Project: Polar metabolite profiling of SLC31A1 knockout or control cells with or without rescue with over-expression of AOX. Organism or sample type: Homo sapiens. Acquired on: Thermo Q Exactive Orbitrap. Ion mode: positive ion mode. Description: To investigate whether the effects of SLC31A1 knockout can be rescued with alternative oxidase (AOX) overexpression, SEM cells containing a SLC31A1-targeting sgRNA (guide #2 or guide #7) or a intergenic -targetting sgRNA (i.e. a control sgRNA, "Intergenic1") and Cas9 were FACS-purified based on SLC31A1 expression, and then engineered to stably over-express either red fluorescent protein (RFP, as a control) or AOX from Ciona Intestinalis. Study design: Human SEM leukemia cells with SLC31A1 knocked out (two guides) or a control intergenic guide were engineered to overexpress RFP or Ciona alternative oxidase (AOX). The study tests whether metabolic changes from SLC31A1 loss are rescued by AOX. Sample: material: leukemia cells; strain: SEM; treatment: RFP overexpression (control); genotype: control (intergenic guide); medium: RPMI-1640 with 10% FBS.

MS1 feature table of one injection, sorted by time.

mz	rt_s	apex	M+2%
446.009	232	1.5e5	-
345.118	232	5.5e4	-
335.006	232	4.9e4	-
445.725	232	4.1e4	-
438.377	232	3.6e4	-
269.077	234	5.0e4	-
413.781	234	4.0e4	-
164.055	234	3.4e4	-
157.097	235	2.9e5	-
208.108	235	3.2e4	-
215.102	237	1.4e5	-
153.091	237	3.4e4	-
285.071	237	2.9e4	-
168.089	237	2.8e4	-
260.084	237	2.7e4	-
156.102	238	3.2e4	-
146.045	238	3.2e4	-
155.107	238	2.8e4	-
185.165	238	2.7e4	-
810.002	240	1.1e5	-
257.188	240	3.9e4	-
351.081	240	3.1e4	-
72.044	240	3.0e4	-
327.118	240	2.9e4	-
396.198	240	2.4e4	-
187.071	241	3.4e4	-
446.228	241	3.4e4	-
158.190	242	5.5e4	-
160.097	242	3.0e4	-
241.082	244	2.8e4	-
445.731	244	2.6e4	-
117.085	245	3.9e5	-
129.066	245	4.3e4	-
262.201	245	3.9e4	-
137.059	245	3.6e4	-
237.196	245	3.0e4	-
775.633	245	3.0e4	-
199.071	245	2.9e4	-
222.122	245	2.8e4	-
89.997	247	3.9e5	-
286.092	247	1.8e5	-
202.107	247	1.4e5	-
210.134	247	5.8e4	-
278.086	247	5.3e4	-
347.107	247	4.8e4	-
90.217	247	3.9e4	-
492.985	247	3.2e4	-
315.052	247	3.2e4	-
415.036	247	3.1e4	-
293.196	247	2.9e4	-
227.212	247	2.7e4	-
115.069	248	5.3e4	-
306.081	248	4.3e4	-
338.341	248	3.1e4	-
331.001	248	2.8e4	-
218.139	250	1.1e5	-
413.959	250	5.5e4	-
148.087	250	2.7e4	-
272.076	250	2.6e4	-
210.043	253	4.8e4	-
403.004	253	3.9e4	-
576.003	253	3.5e4	-
246.170	253	3.4e4	-
115.050	253	2.9e4	-
247.088	253	2.9e4	-
178.035	253	2.7e4	-
128.034	254	6.3e4	-
783.565	254	3.3e4	-
246.097	256	6.1e4	-
274.092	256	5.0e4	-
836.605	256	4.4e4	-
770.558	256	3.8e4	-
281.099	256	2.8e4	-
139.075	256	2.5e4	-
394.287	257	5.1e4	-
904.585	257	4.2e4	-
791.556	257	3.9e4	-
745.553	257	3.3e4	-
220.081	257	3.1e4	-
222.097	259	1.8e5	-
315.122	259	8.9e4	-
768.581	259	4.3e4	-
718.533	259	4.0e4	-
794.599	259	3.7e4	-
785.581	259	3.6e4	-
150.063	259	3.6e4	-
115.086	259	3.5e4	-
286.139	259	2.7e4	-
142.123	259	2.6e4	-
744.585	259	2.6e4	-
275.087	259	2.5e4	-
256.082	260	3.5e4	-
724.522	260	3.5e4	-
84.508	260	2.8e4	-
135.102	260	2.5e4	-
192.087	262	2.0e5	-
442.036	262	1.3e5	-
157.061	262	6.2e4	-
809.893	262	4.7e4	-
664.454	262	3.1e4	-
158.117	263	1.3e5	-
332.148	263	1.1e5	-
754.562	263	2.6e4	-
834.596	265	3.9e4	-
772.577	265	2.9e4	-
766.530	265	2.7e4	-
308.279	265	2.6e4	-
279.092	265	2.5e4	-
124.087	266	2.3e5	-
212.103	266	4.0e4	-
287.087	266	3.4e4	-
311.185	266	3.4e4	-
384.294	266	2.9e4	-
197.092	266	2.7e4	-
301.102	268	3.9e4	-
871.936	268	3.8e4	-
763.590	268	3.2e4	-
815.629	268	3.0e4	-
536.166	268	2.9e4	-
482.404	268	2.8e4	-
187.180	269	1.8e5	-
167.107	269	3.2e4	-
230.113	269	3.1e4	-
154.044	269	2.9e4	-
339.025	269	2.8e4	-
797.618	269	2.6e4	-
89.995	271	1.7e5	-
205.071	271	4.3e4	-
350.985	271	3.8e4	-
400.254	271	2.5e4	-
227.103	271	2.4e4	-
90.108	272	2.1e5	-
544.033	272	1.7e5	-
414.042	272	9.4e4	-
90.218	272	7.3e4	-
103.500	272	6.8e4	-
413.782	272	6.6e4	-
240.086	272	5.9e4	-
90.219	272	3.9e4	-
90.547	272	3.5e4	-
239.128	272	3.4e4	-
294.116	272	3.0e4	-
379.971	274	1.2e5	-
187.108	274	7.4e4	-
193.134	274	3.6e4	-
681.476	274	2.9e4	-
174.149	274	2.8e4	-
202.493	274	2.7e4	-
103.039	275	4.4e4	-
220.081	275	3.2e4	-
160.133	275	2.6e4	-
131.107	275	2.5e4	-
176.071	277	5.6e4	-
175.116	277	4.0e4	-
230.175	277	2.8e4	-
124.087	278	1.8e5	-
417.996	278	7.3e4	-
187.079	278	3.5e4	-
195.138	278	2.8e4	-
77.038	278	2.5e4	-
128.101	279	2.7e5	-
232.101	279	3.8e4	-
562.055	279	2.5e4	-
118.065	281	8.8e4	-
111.081	281	8.0e4	-
158.090	281	5.4e4	-
199.116	281	4.7e4	-
192.138	281	3.7e4	-
169.085	281	3.3e4	-
190.086	281	3.2e4	-
198.055	281	2.6e4	-
152.107	282	6.0e4	-
140.079	282	5.2e4	-
103.054	282	4.0e4	-
166.079	282	3.4e4	-
157.170	282	3.1e4	-
283.175	282	2.9e4	-
128.107	282	2.6e4	-
217.140	284	9.0e4	-
207.113	284	5.4e4	-
73.065	284	2.9e4	-
131.049	285	4.5e4	-
415.036	285	3.7e4	-
344.226	287	3.7e4	-
178.118	287	3.2e4	-
222.122	288	3.3e4	-
434.332	288	2.7e4	-
413.774	290	5.8e4	-
414.979	290	4.7e4	-
545.037	290	4.2e4	-
843.938	290	2.5e4	-
142.050	291	1.3e5	-
149.117	291	2.9e4	-
184.097	293	6.0e4	-
222.032	293	3.1e4	-
132.102	294	1.3e5	-
414.042	297	1.1e5	-
413.787	297	5.3e4	-
338.034	297	4.0e4	-
810.074	297	3.6e4	-
810.002	299	1.2e5	-
396.978	299	7.9e4	-
414.228	299	7.3e4	-
131.162	299	4.4e4	-
681.476	299	3.0e4	-
501.002	299	2.8e4	-
380.963	300	7.0e4	-
337.030	302	3.3e5	-
319.019	302	1.0e5	-
418.007	302	8.0e4	-
367.004	302	3.7e4	-
311.179	302	3.6e4	-
174.113	302	2.8e4	-
384.294	302	2.6e4	-
275.076	303	2.7e5	-
198.087	303	9.7e4	-
403.004	303	9.4e4	-
245.095	303	5.6e4	-
270.103	303	4.1e4	-
112.022	303	4.0e4	-
172.097	303	2.9e4	-
136.039	303	2.7e4	-
367.019	303	2.6e4	-
243.061	303	2.6e4	-
215.139	305	4.8e4	-
286.055	305	4.8e4	-
214.032	305	4.1e4	-
414.223	305	4.0e4	-
288.071	305	3.9e4	-
212.103	305	2.6e4	-
169.973	306	5.8e4	-
439.062	306	5.1e4	-
124.022	308	8.3e4	-
271.038	308	8.0e4	-
398.975	308	5.7e4	-
336.023	308	5.5e4	-
355.064	308	5.1e4	-
220.113	308	3.6e4	-
230.027	308	2.5e4	-
304.065	309	1.0e5	-
309.126	309	7.8e4	-
242.066	309	6.4e4	-
417.102	309	5.0e4	-
259.045	309	4.3e4	-
378.102	309	2.6e4	-
431.092	311	3.0e5	-
438.059	311	2.4e5	-
215.066	311	1.8e5	-
454.053	311	5.6e4	-
159.113	311	3.4e4	-
256.081	311	3.2e4	-
438.377	311	3.0e4	-
148.097	312	1.1e5	-
697.015	312	8.0e4	-
132.106	312	6.1e4	-
340.113	312	3.7e4	-
258.061	312	3.3e4	-
369.091	312	2.5e4	-
140.107	314	4.8e4	-
345.086	314	4.4e4	-
325.102	314	2.9e4	-
241.082	314	2.6e4	-
206.102	315	2.1e5	-
286.092	315	1.6e5	-
200.055	315	5.5e4	-
127.050	315	4.2e4	-
139.113	315	4.2e4	-
377.165	315	3.2e4	-
136.076	315	3.0e4	-
145.985	315	3.0e4	-
304.299	315	3.0e4	-
416.100	316	2.2e5	-
163.071	316	1.5e5	-
285.071	316	8.5e4	-
144.102	316	7.7e4	-
188.055	316	6.0e4	-
526.022	316	4.7e4	-
358.123	316	4.0e4	-
229.043	316	3.7e4	-
142.086	316	3.2e4	-
90.547	316	3.1e4	-
145.061	316	2.8e4	-
209.092	318	9.3e4	-
323.086	318	4.7e4	-
174.057	318	4.0e4	-
135.102	318	3.2e4	-
140.016	318	2.9e4	-
178.036	318	2.5e4	-
211.071	318	2.5e4	-
173.128	319	1.3e5	-
491.982	319	1.2e5	-
287.087	319	9.2e4	-
180.146	319	7.9e4	-
528.074	319	7.8e4	-
256.093	319	7.6e4	-
114.066	319	7.2e4	-
164.055	319	6.9e4	-
460.203	319	6.8e4	-
431.035	319	3.8e4	-
245.113	319	3.3e4	-
315.070	319	3.2e4	-
385.087	319	2.5e4	-
301.102	319	2.5e4	-
127.061	321	3.3e5	-
366.074	321	8.9e4	-
316.101	321	7.5e4	-
560.043	321	6.2e4	-
218.139	321	3.3e4	-
273.108	321	3.2e4	-
774.629	321	3.0e4	-
159.157	321	3.0e4	-
664.454	321	2.8e4	-
162.009	321	2.5e4	-
138.116	322	3.0e5	-
215.055	322	1.3e5	-
871.935	322	3.0e4	-
294.116	322	2.8e4	-
208.060	322	2.7e4	-
158.045	324	1.3e5	-
182.067	324	7.1e4	-
140.034	324	3.3e4	-
187.079	324	2.9e4	-
679.003	324	2.6e4	-
261.060	325	5.5e4	-
205.118	325	3.5e4	-
681.477	325	3.1e4	-
326.253	325	3.1e4	-
312.114	325	3.1e4	-
175.148	325	2.5e4	-
361.123	327	1.2e5	-
285.108	327	5.2e4	-
227.055	327	3.8e4	-
188.129	327	3.6e4	-
403.304	327	3.6e4	-
332.097	327	3.4e4	-
139.039	327	2.8e4	-
243.097	327	2.8e4	-
173.056	328	1.2e5	-
869.937	328	9.4e4	-
205.090	328	5.7e4	-
277.091	328	4.0e4	-
94.065	328	3.6e4	-
147.055	328	2.8e4	-
306.081	328	2.7e4	-
203.062	328	2.6e4	-
459.069	330	8.3e4	-
288.107	330	6.0e4	-
112.051	330	5.8e4	-
266.088	330	3.5e4	-
392.118	330	3.3e4	-
158.118	331	3.5e5	-
106.086	331	1.1e5	-
217.071	331	6.0e4	-
157.050	331	5.2e4	-
417.019	331	5.2e4	-
367.004	331	4.9e4	-
209.044	331	3.9e4	-
189.051	331	3.7e4	-
197.045	331	3.6e4	-
128.034	331	3.6e4	-
313.175	331	3.6e4	-
207.061	331	3.5e4	-
135.102	331	3.2e4	-
73.065	331	3.2e4	-
136.039	331	3.1e4	-
230.248	331	3.0e4	-
230.175	331	2.9e4	-
198.055	331	2.8e4	-
294.226	331	2.6e4	-
246.069	333	1.1e5	-
130.086	333	1.0e5	-
118.081	333	9.2e4	-
217.118	333	8.9e4	-
139.124	333	5.8e4	-
185.045	333	4.2e4	-
207.124	333	3.5e4	-
172.097	333	2.8e4	-
203.055	334	1.0e5	-
206.066	334	7.3e4	-
169.061	334	4.5e4	-
90.547	334	3.6e4	-
482.404	334	2.9e4	-
289.072	336	8.3e4	-
182.190	336	4.7e4	-
198.149	336	4.2e4	-
259.092	336	3.4e4	-
402.095	336	3.4e4	-
159.121	336	3.0e4	-
130.061	337	1.2e5	-
362.079	337	1.0e5	-
198.043	337	5.4e4	-
164.067	337	4.2e4	-
167.034	337	4.1e4	-
377.165	337	3.6e4	-
263.095	337	3.5e4	-
217.107	337	3.4e4	-
294.054	337	3.1e4	-
364.123	337	2.4e4	-
283.038	339	3.1e5	-
175.090	339	5.6e4	-
